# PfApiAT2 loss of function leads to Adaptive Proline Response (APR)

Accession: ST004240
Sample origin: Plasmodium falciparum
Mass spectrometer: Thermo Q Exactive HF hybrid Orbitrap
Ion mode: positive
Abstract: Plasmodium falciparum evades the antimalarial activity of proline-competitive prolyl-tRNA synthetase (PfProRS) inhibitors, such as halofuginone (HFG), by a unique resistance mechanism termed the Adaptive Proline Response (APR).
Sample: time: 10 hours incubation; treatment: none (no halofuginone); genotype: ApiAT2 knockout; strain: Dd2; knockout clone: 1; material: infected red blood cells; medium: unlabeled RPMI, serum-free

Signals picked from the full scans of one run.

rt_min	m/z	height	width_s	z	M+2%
0.38	170.026	4.0e5	1	-	-
0.38	77.038	3.1e5	1	-	-
0.38	118.065	9.8e5	1	-	-
0.38	212.074	7.9e5	1	1	20
0.38	236.071	6.5e5	1	1	-
0.38	82.945	3.3e5	1	-	-
0.38	210.058	3.0e5	1	-	-
0.38	163.133	1.3e6	19	-	-
0.38	103.131	8.2e5	2	-	-
0.38	104.107	7.0e5	1	-	-
0.38	130.159	6.5e5	2	-	-
0.38	284.331	5.0e5	5	1	-
0.38	118.123	4.7e5	5	1	-
0.38	111.092	2.9e5	6	-	-
0.39	90.977	3.4e5	1	-	-
0.41	104.107	6.6e5	2	1	-
0.41	139.123	4.5e5	2	-	-
0.44	139.123	4.2e5	1	-	-
0.45	103.131	6.0e5	3	-	-
0.47	128.143	9.3e5	5	-	-
0.47	139.123	4.2e5	9	-	-
0.47	130.159	6.0e5	3	-	-
0.47	103.131	5.8e5	6	-	-
0.47	118.065	5.6e5	4	-	-
0.49	324.076	3.7e5	28	-	-
0.55	118.065	5.2e5	2	-	-
0.55	103.132	4.0e5	2	-	-
0.56	128.144	7.7e5	6	-	-
0.57	118.065	5.1e5	2	-	-
0.60	130.159	6.1e5	2	-	-
0.61	118.065	5.5e5	4	-	-
0.66	296.045	1.1e6	35	-	-
0.66	118.065	5.5e5	5	-	-
0.71	130.159	6.0e5	3	1	-
0.72	128.143	4.9e5	13	-	-
0.74	118.065	5.1e5	1	-	-
0.77	130.159	6.0e5	4	-	-
0.78	163.133	1.2e6	6	-	-
0.78	130.159	6.2e5	2	-	-
0.81	125.090	3.1e5	28	-	-
0.82	144.982	3.2e5	28	-	-
0.83	118.065	5.3e5	1	-	-
0.84	75.100	5.1e5	2	-	-
0.88	125.090	3.4e5	2	-	-
0.89	114.092	3.4e5	34	-	-
0.89	130.159	6.2e5	3	-	-
0.90	118.065	5.1e5	3	1	-
0.94	118.065	5.4e5	2	-	-
0.95	130.159	6.1e5	2	-	-
0.95	144.982	3.2e5	7	-	-
0.96	75.100	4.5e5	1	-	-
0.98	250.987	8.6e5	33	-	-
0.98	130.159	7.1e5	2	-	-
0.98	118.065	5.4e5	2	-	-
0.98	265.003	3.6e5	28	-	-
0.98	114.092	3.6e5	4	-	-
0.98	223.988	3.6e5	59	-	-
0.98	123.081	3.0e5	19	-	-
0.98	75.100	4.4e5	2	-	-
1.00	125.090	3.3e5	8	-	-
1.01	130.159	6.5e5	2	-	-
1.03	75.100	4.0e5	3	-	-
1.04	125.090	3.3e5	1	-	-
1.09	118.065	5.1e5	3	-	-
1.12	130.159	6.2e5	2	-	-
1.12	118.065	5.4e5	4	-	-
1.16	163.133	1.3e6	23	-	-
1.20	144.982	3.3e5	38	-	-
1.21	275.258	3.5e5	7	-	-
1.22	118.065	5.4e5	3	-	-
1.23	163.133	1.3e6	17	-	-
1.26	364.341	9.8e5	5	1	4
1.26	319.284	4.7e5	6	-	-
1.26	489.356	3.4e5	5	1	-
1.26	421.222	3.0e5	6	-	-
1.27	336.310	5.2e5	6	-	-
1.27	416.267	3.3e5	6	1	-
1.28	296.045	6.3e5	26	1	-
1.28	230.140	5.8e5	53	1	-
1.28	118.065	5.5e5	3	-	-
1.28	100.076	4.3e5	50	-	-
1.28	114.092	3.9e5	34	-	-
1.28	123.081	3.4e5	24	-	-
1.28	158.154	3.1e5	53	-	-
1.33	125.090	3.6e5	24	-	-
1.33	118.065	5.4e5	3	-	-
1.34	408.368	7.9e5	7	-	-
1.36	130.159	5.5e5	7	-	-
1.36	118.065	5.3e5	3	-	-
1.38	74.096	3.2e6	3	-	-
1.40	380.336	4.2e5	8	1	-
1.41	118.065	5.0e5	2	-	-
1.41	460.293	4.0e5	9	-	-
1.43	74.096	1.9e6	1	-	-
1.44	385.178	3.3e5	7	1	-
1.45	371.162	5.3e5	6	1	-
1.46	250.987	2.1e6	8	1	-
1.46	118.065	5.3e5	3	-	-
1.47	265.003	6.5e5	16	1	-
1.47	452.394	3.9e5	6	1	-
1.47	424.363	6.4e5	4	1	-
1.48	504.320	3.4e5	7	-	-
1.49	357.146	3.7e5	5	1	5
1.49	163.133	1.1e6	3	-	-
1.49	118.065	5.6e5	2	-	-
1.52	118.065	5.1e5	4	-	-
1.54	429.318	3.9e5	3	1	-
1.59	766.653	7.6e5	5	1	-
1.59	794.684	4.0e5	4	1	15
1.59	792.670	4.7e5	5	1	-
1.60	680.580	6.3e5	5	1	-
1.61	70.951	8.8e5	1	-	-
1.61	764.638	3.2e5	4	1	-
1.61	740.638	3.0e5	5	-	-
1.62	70.727	9.8e5	2	-	-
1.62	667.605	3.2e5	5	-	-
1.62	659.501	3.0e5	2	1	-
1.62	629.550	4.8e5	6	-	-
1.62	678.565	4.6e5	6	-	-
1.62	628.535	4.1e5	4	-	-
1.62	651.535	3.8e5	5	-	-
1.62	71.175	3.6e5	3	-	-
1.62	626.520	3.5e5	3	-	-
1.63	70.951	1.6e6	1	-	-
1.63	671.560	1.1e6	5	1	-
1.63	667.527	1.1e6	6	1	-
1.63	70.950	5.7e5	1	-	-
1.63	269.226	8.7e5	5	-	-
1.63	654.566	8.0e5	6	1	-
1.63	670.546	6.4e5	4	-	-
1.63	653.551	5.5e5	5	-	-
1.63	693.541	5.4e5	6	-	-
1.63	363.289	5.3e5	5	1	-
1.63	708.555	3.7e5	4	-	-
1.63	575.503	3.3e6	5	1	-
1.63	645.544	2.4e6	5	1	15
1.63	626.571	1.9e6	4	1	-
1.63	595.529	1.5e6	5	-	-
1.63	361.273	1.5e6	5	-	-
1.63	599.503	1.4e6	6	1	-
1.63	73.394	1.1e6	4	-	-
1.63	682.539	1.1e6	4	1	-
1.63	666.601	9.4e5	4	-	-
1.63	549.488	9.2e5	5	1	-
1.63	287.236	8.9e5	4	1	-
1.63	674.570	8.9e5	5	1	-
1.63	627.534	8.7e5	6	-	-
1.63	71.063	8.4e5	4	-	-
1.63	591.534	7.6e5	5	1	-
1.63	573.487	5.7e5	6	1	-
1.63	73.618	5.6e5	5	-	-
1.63	652.586	5.3e5	4	1	-
1.63	589.518	5.1e5	5	-	-
1.63	709.513	4.7e5	4	1	-
1.63	73.505	4.5e5	5	-	-
1.63	610.183	4.3e5	3	1	41
1.63	607.556	4.2e5	5	-	-
1.63	76.284	3.9e5	4	-	-
1.63	623.503	3.8e5	5	1	-
1.63	73.393	3.7e5	4	-	-
1.63	76.508	3.3e5	5	-	-
1.63	676.583	2.9e5	4	-	-
1.64	70.727	1.6e6	3	-	-
1.64	665.510	1.2e6	5	1	-
1.64	648.555	9.2e5	4	1	-
1.64	387.289	7.6e5	5	1	-
1.64	593.514	7.1e5	3	-	-
1.64	70.839	5.9e5	4	-	-
1.64	623.560	4.8e5	4	-	-
1.64	71.175	4.5e5	3	-	-
1.64	70.615	4.0e5	4	-	-
1.64	73.170	3.9e5	4	-	-
1.64	680.522	3.5e5	3	1	-
1.64	641.512	3.1e6	5	1	-
1.64	621.545	2.0e6	4	1	11
1.64	656.524	1.9e6	4	1	-
1.64	624.555	1.8e6	5	1	-
1.64	70.503	9.8e5	5	-	-
1.64	625.518	9.1e5	5	-	-
1.64	73.716	8.1e5	4	-	-
1.64	563.502	5.4e5	4	1	-
1.64	285.221	5.3e5	5	1	-
1.64	650.570	5.2e5	5	1	-
1.64	70.726	4.9e5	3	-	-
1.64	691.526	4.7e5	5	-	-
1.64	73.827	3.6e5	4	-	-
1.64	650.536	3.1e5	4	-	-
1.65	615.496	2.4e6	5	-	-
1.65	609.527	2.0e6	4	-	-
1.65	680.478	1.8e6	4	1	17
1.65	639.496	1.6e6	5	1	-
1.65	338.276	1.5e6	4	-	-
1.65	311.257	1.4e6	5	1	-
1.65	669.544	1.2e6	6	-	-
1.65	263.236	1.2e6	5	1	-
1.65	335.257	1.2e6	4	1	-
1.65	327.289	1.1e6	5	1	-
1.65	708.510	8.1e5	4	-	-
1.65	325.273	6.8e5	4	-	-
1.65	536.165	4.6e5	4	1	-
1.65	362.276	4.2e5	4	-	-
1.65	245.226	3.3e5	3	-	-
1.65	654.508	3.3e5	4	1	-
1.65	597.488	3.2e5	6	1	-
1.65	265.252	3.1e5	4	-	-
1.65	584.524	2.1e6	3	1	8
1.65	613.481	6.9e5	6	1	-
1.65	630.509	6.8e5	4	-	-
1.65	652.551	5.8e5	5	-	-
1.65	626.534	4.4e5	4	-	-
1.66	591.498	1.3e6	5	1	-
1.66	598.540	1.1e6	4	1	9
1.66	285.242	8.9e5	4	1	-
1.66	607.390	2.9e5	3	1	-
1.66	616.499	1.0e6	5	-	-
1.66	606.510	8.1e5	4	-	-
1.66	676.549	5.1e5	5	-	-
1.66	359.257	4.8e5	5	-	-
1.66	496.421	4.1e5	2	-	-
1.66	647.559	3.5e5	6	-	-
1.66	70.279	2.9e5	1	-	-
1.67	582.509	6.4e5	4	1	-
1.67	596.530	6.3e5	4	1	-
1.67	604.496	3.5e5	3	-	-
1.67	607.492	3.1e5	3	-	-
1.67	70.810	1.1e6	3	-	-
1.67	468.389	1.1e6	2	1	-
1.67	473.344	5.4e5	2	1	-
1.67	575.283	4.7e5	2	1	-
1.67	70.922	3.4e5	3	-	-
1.67	70.809	3.3e5	3	-	-
1.67	634.648	2.9e5	3	1	-
1.68	72.702	7.8e5	4	-	-
1.68	614.440	3.8e5	5	1	-
1.68	659.287	3.0e5	2	-	-
1.68	682.362	6.5e5	7	1	-
1.68	419.315	6.0e5	6	-	-
1.68	409.183	5.0e5	5	-	-
1.69	71.085	2.9e5	2	-	-
1.69	167.034	5.4e5	6	-	-
1.69	263.046	3.0e5	4	-	-
1.70	172.115	1.3e6	6	-	-
1.70	371.315	9.9e5	5	-	-
1.70	150.026	5.2e5	6	-	-
1.71	431.234	1.3e6	4	1	-
1.71	560.386	8.9e5	4	-	-
1.71	545.350	6.1e5	4	-	-
1.72	420.331	6.6e5	4	1	-
1.72	509.279	2.8e6	3	1	6
1.72	403.232	1.3e6	3	1	-
1.72	413.266	6.6e5	3	1	-
1.72	329.160	3.9e5	4	1	-
1.72	561.389	3.0e5	5	-	-
1.73	377.228	3.7e5	4	-	-
1.74	463.378	1.9e6	9	-	-
1.74	279.159	1.6e6	6	1	-
1.74	361.221	1.4e6	3	1	-
1.74	431.352	7.1e5	3	1	-
1.74	546.437	6.6e5	6	1	-
1.74	484.254	5.7e5	3	1	-
1.74	436.341	2.9e5	3	-	-
1.74	556.457	6.6e5	8	1	-
1.74	251.046	3.7e5	3	-	-
1.74	521.420	3.2e5	7	-	-
1.74	551.392	3.1e5	6	1	-
1.75	475.297	3.3e5	3	1	-
1.75	205.086	4.9e5	4	-	-
1.75	259.154	4.3e5	4	-	-
1.75	163.075	2.5e6	3	1	-
1.75	343.153	6.0e5	3	-	-
1.75	695.363	2.9e5	4	1	-
1.77	495.404	1.6e6	5	1	-
1.77	245.138	9.3e5	5	-	-
1.77	165.127	5.0e5	9	-	-
1.77	479.373	5.0e5	6	-	-
1.77	483.368	4.8e5	6	-	-
1.77	149.060	4.7e5	3	-	-
1.78	493.388	2.1e6	4	1	-
1.78	518.405	1.5e6	5	1	-
1.78	553.390	1.2e6	3	1	-
1.78	514.410	1.1e6	6	1	-
1.78	526.410	8.5e5	6	-	-
1.78	227.128	7.2e5	6	-	-
1.78	523.360	6.9e5	5	1	-
1.78	490.374	4.6e5	4	-	-
1.78	542.441	3.9e5	7	1	-
1.78	565.407	3.9e5	2	-	-
1.78	542.406	3.1e5	4	-	-
1.78	507.365	3.1e6	3	1	-
1.78	535.397	1.2e6	3	1	-
1.78	544.421	8.4e5	6	1	-
1.78	493.350	7.4e5	3	1	-
1.78	539.392	6.2e5	2	1	-
1.78	491.373	4.5e5	5	-	-
1.78	259.205	3.2e5	4	-	-
1.78	534.437	3.1e5	3	1	-
1.78	544.456	2.9e5	5	-	-
1.79	488.394	1.9e6	6	1	-
1.79	516.426	1.9e6	6	1	-
1.79	533.381	1.5e6	3	1	-
1.79	431.094	8.7e5	3	1	-
1.79	215.128	6.5e5	4	-	-
1.79	464.381	6.4e5	7	-	-
1.79	549.376	4.2e5	7	1	-
1.79	465.357	3.1e5	5	-	-
1.79	299.258	6.9e5	6	-	-
1.79	500.394	6.5e5	6	1	-
1.79	619.308	4.0e5	2	-	-
1.79	512.415	3.9e5	3	1	-
1.79	527.413	3.6e5	5	-	-
1.79	479.334	5.6e5	3	1	-
1.79	517.371	5.5e5	2	1	72
1.79	361.273	5.3e5	4	-	-
1.79	70.727	3.4e5	2	-	-
1.80	285.242	1.2e6	3	1	-
1.80	133.065	8.2e5	4	-	-
1.80	597.253	8.0e5	3	1	-
1.80	445.367	6.5e5	10	-	-
1.80	175.148	5.9e5	3	-	-
1.80	203.179	4.8e5	3	-	-
1.80	189.164	3.9e5	2	-	-
1.80	359.315	3.0e5	3	-	-
1.80	250.987	2.6e6	4	-	-
1.80	311.258	1.4e6	4	1	15
1.80	521.381	7.1e5	4	1	-
1.80	383.366	6.5e5	2	1	-
1.80	591.534	6.2e5	3	1	-
1.80	582.509	5.8e5	4	1	-
1.80	563.502	5.5e5	3	1	-
1.80	219.210	3.8e5	2	-	-
1.80	592.297	3.2e5	4	-	-
1.81	605.550	3.2e6	3	1	12
1.81	367.335	3.1e6	3	1	20
1.81	584.524	2.8e6	3	1	7
1.81	575.503	2.3e6	3	1	-
1.81	595.529	1.5e6	3	1	11
1.81	474.378	1.5e6	4	1	-
1.81	645.543	1.5e6	5	1	-
1.81	619.530	1.4e6	3	1	-
1.81	621.545	1.3e6	3	1	-
1.81	626.570	1.3e6	3	1	-
1.81	598.540	1.2e6	3	1	-
1.81	616.175	1.2e6	2	1	-
1.81	549.488	1.1e6	3	1	-
1.81	327.289	1.1e6	3	1	-
1.81	624.555	1.1e6	3	1	-
1.81	70.951	8.6e5	3	-	-
1.81	217.143	8.3e5	3	-	-
1.81	375.216	8.2e5	4	-	-
1.81	642.514	7.9e5	5	-	-
1.81	147.117	7.0e5	3	-	-
1.81	243.210	7.0e5	2	-	-
1.81	660.483	6.8e5	3	-	-
1.81	325.273	6.4e5	3	-	-
1.81	589.481	6.3e5	5	1	-
1.81	599.503	6.2e5	3	1	-
1.81	397.382	5.8e5	2	1	-
1.81	70.727	4.8e5	2	-	-
1.81	257.226	4.4e5	2	-	-
1.81	395.366	4.2e5	2	-	-
1.81	381.351	4.2e5	2	-	-
1.81	627.534	3.9e5	2	-	-
1.81	499.399	3.7e5	3	-	-
1.81	523.398	3.7e5	4	-	-
1.81	606.511	3.5e5	4	-	-
1.81	472.363	3.5e5	4	-	-
1.81	623.562	3.4e5	3	-	-
1.81	625.519	3.2e5	3	-	-
1.81	666.601	3.2e5	3	1	-
1.81	551.503	3.2e5	3	-	-
1.81	589.518	3.2e5	3	-	-
1.81	92.336	3.1e5	2	-	-
1.81	71.063	3.1e5	3	-	-
1.81	245.226	3.0e5	4	-	-
1.81	573.487	3.0e5	3	-	-
1.81	336.326	2.9e5	3	-	-
1.81	107.086	2.9e5	2	-	-
1.81	431.279	2.4e6	4	1	-
1.81	601.519	2.0e6	3	1	-
1.81	399.325	1.6e6	3	1	-
1.81	223.988	1.3e6	3	-	-
1.81	481.388	1.2e6	4	1	-
1.81	455.373	1.1e6	3	1	-
1.81	265.003	9.4e5	3	-	-
1.81	439.341	9.3e5	4	1	18
1.81	161.132	8.0e5	2	-	-
1.81	483.404	7.9e5	3	-	-
1.81	518.442	7.1e5	3	1	-
1.81	319.153	6.8e5	3	-	-
1.81	135.117	6.2e5	3	-	-
1.81	209.117	5.5e5	3	-	-
1.81	149.132	5.4e5	3	-	-
1.81	365.320	5.4e5	3	-	-
1.81	200.972	4.9e5	3	-	-
1.81	473.383	4.4e5	3	-	-
1.81	502.244	4.4e5	2	-	-
1.81	105.070	4.4e5	4	-	-
1.81	446.347	4.2e5	5	-	-
1.81	331.284	3.9e5	4	-	-
1.81	295.226	3.7e5	9	-	-
